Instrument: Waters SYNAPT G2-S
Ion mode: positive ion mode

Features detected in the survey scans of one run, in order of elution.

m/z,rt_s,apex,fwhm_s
548.3346,430,4.0e3,12
562.3244,430,3.6e3,21
134.1181,430,3.6e3,33
381.2510,430,3.6e3,17
560.3080,430,3.4e3,17
308.2178,430,3.2e3,21
463.1940,430,3.1e3,17
546.3509,430,2.9e3,17
518.3187,430,2.6e3,29
117.1025,430,2.5e3,21
663.4543,430,2.3e3,34
129.1393,430,2.2e3,17
209.0901,430,2.2e3,29
582.2928,430,2.1e3,17
409.1833,430,1.5e3,54
171.1493,430,1.5e3,29
204.1131,430,1.1e3,17
149.0237,430,6.5e2,70
631.2873,433,1.0e4,17
155.0821,433,7.6e3,17
615.3149,433,6.1e3,37
203.1031,433,5.1e3,17
125.0713,433,4.9e3,17
796.5256,433,3.3e3,33
322.2123,433,2.6e3,21
181.0973,433,2.3e3,17
213.1231,433,1.8e3,29
585.2899,433,1.8e3,34
169.0967,433,1.7e3,29
664.4534,433,1.7e3,37
142.0868,433,1.4e3,29
607.2966,433,1.0e3,17
783.5685,433,9.2e2,41
808.5774,433,8.7e2,29
301.2157,438,6.2e3,17
834.2359,438,5.4e3,22
343.1654,438,4.6e3,17
344.0666,438,3.8e3,21
461.2524,438,3.2e3,17
596.3410,438,2.9e3,25
162.1124,438,2.7e3,22
178.1442,438,2.3e3,29
468.2794,438,2.3e3,17
594.2051,438,1.7e3,33
836.2351,438,1.7e3,81
147.0771,438,1.5e3,26
555.2486,438,1.5e3,38
716.3041,438,1.4e3,34
550.6220,438,1.2e3,38
301.1425,442,7.5e3,17
189.1345,442,3.6e3,33
323.1246,442,3.5e3,33
148.1336,442,2.2e3,12
269.1606,442,1.7e3,29
252.0519,442,1.4e3,24
170.0487,442,1.4e3,24
176.1285,442,1.3e3,21
176.0662,442,1.2e3,29
112.8961,442,1.0e3,42
156.0776,442,7.3e2,45
230.0699,447,7.3e3,38
223.1077,447,6.7e3,16
132.1023,447,6.6e3,29
171.0766,447,5.4e3,24
237.0534,447,3.3e3,12
153.0656,451,5.4e3,32
593.3003,451,3.2e3,37
159.0657,451,2.7e3,17
185.1324,451,5.3e2,37
128.0628,451,5.0e2,20
188.0055,454,2.6e3,20
823.4460,454,1.4e3,12
339.2666,454,1.1e3,17
161.1327,454,7.7e2,20
135.1172,454,5.8e2,29
240.1093,459,6.3e3,13
133.0324,459,4.6e3,25
196.0825,459,1.8e3,13
195.1135,459,1.2e3,32
165.0657,459,1.0e3,17
527.2781,459,8.6e2,25
187.1485,459,6.8e2,44
104.0532,459,6.3e2,20
580.3062,467,1.9e3,20
203.1413,467,1.5e3,29
464.2564,467,7.8e2,29
629.3227,467,5.5e2,22
243.0950,471,3.2e3,25
479.2617,471,1.5e3,24
176.8755,471,1.1e3,17
497.2754,471,1.1e3,37
560.2542,471,1.1e3,63
113.0003,471,9.2e2,17
496.2617,471,9.0e2,41
465.2869,471,8.9e2,44
430.2960,471,8.1e2,22
527.2486,471,6.8e2,49
228.0180,471,6.0e2,20
141.0485,476,9.4e3,16
282.0667,476,6.4e3,20
482.2738,476,1.7e3,46
222.1700,476,1.5e3,20
721.5078,476,1.0e3,20
348.3249,476,1.0e3,49
303.2326,476,8.5e2,24
483.2172,476,7.5e2,37
494.2551,476,6.5e2,16
259.0690,476,6.4e2,20
368.4222,476,5.5e2,25
208.1697,479,4.6e3,29
538.2782,479,4.2e3,62
140.0685,479,3.4e3,16
244.1114,479,2.8e3,20
467.3143,479,1.9e3,16
124.0247,479,1.8e3,41
577.2339,479,1.5e3,34
315.2321,479,1.3e3,37
505.2704,479,1.1e3,24
594.2109,479,1.0e3,16
297.2214,479,9.6e2,29
562.3186,479,7.7e2,29
485.3230,479,6.5e2,16
434.1449,479,5.9e2,25
364.9033,483,5.0e3,29
495.9252,483,3.2e3,12
511.8992,483,3.2e3,26
428.1877,483,2.7e3,24
477.0546,483,2.6e3,12
256.9647,483,1.6e3,38
276.1799,483,1.6e3,26
180.1017,483,1.3e3,24
461.0841,483,1.2e3,20
226.1445,483,1.1e3,24
258.2789,483,8.6e2,34
327.2008,483,6.6e2,25
270.1347,488,3.1e3,24
420.0117,488,1.6e3,26
261.1330,488,1.4e3,12
486.5058,488,8.9e2,42
148.0966,488,7.0e2,21
305.1240,491,1.0e4,17
212.1032,491,2.5e3,29
125.0717,491,2.4e3,21
706.2667,491,1.6e3,26
189.0179,491,1.5e3,33
483.1349,491,1.1e3,21
365.1565,491,1.1e3,92
170.1654,491,9.7e2,33
209.0948,491,8.6e2,17
200.1759,496,7.5e3,33
435.9790,496,5.8e3,34
344.0321,496,5.2e3,47
565.2398,496,3.1e3,26
607.2877,496,2.3e3,12
174.1124,496,2.1e3,17
723.9685,496,1.9e3,26
828.9857,496,1.3e3,24
826.2583,496,1.1e3,22
313.2964,496,1.1e3,33
500.2477,500,9.4e3,16
398.0220,500,8.6e3,22
118.0656,500,8.0e3,26
160.0972,500,7.8e3,17
182.0815,500,7.7e3,17
848.9787,500,5.8e3,21
473.9335,500,5.6e3,26
281.0491,500,5.4e3,17
310.9652,500,5.4e3,29
348.9292,500,5.2e3,29
451.9531,500,5.1e3,29
289.1796,500,4.6e3,16
833.0095,500,4.5e3,34
233.0630,500,4.4e3,34
565.3947,500,4.2e3,13
332.9558,500,3.7e3,29
489.9104,500,3.7e3,17
326.9401,500,3.4e3,29
137.0604,500,3.2e3,21
129.1027,500,3.2e3,29
169.9860,500,2.8e3,33
636.9032,500,2.8e3,17
319.1401,500,2.4e3,21
469.1806,500,2.3e3,29
620.9313,500,1.9e3,17
453.2076,500,1.8e3,17
582.9734,500,1.6e3,21
707.9924,500,1.6e3,22
479.9518,500,1.5e3,26
703.9799,500,1.5e3,17
614.9223,500,1.4e3,26
395.1675,500,1.2e3,22
437.9743,500,1.1e3,21
491.9063,500,1.1e3,21
350.9260,500,9.7e2,26
245.2328,500,9.5e2,26
205.0683,505,7.4e3,26
185.9597,505,7.3e3,33
292.2016,505,7.1e3,34
307.1904,505,6.3e3,16
686.0100,505,5.3e3,34
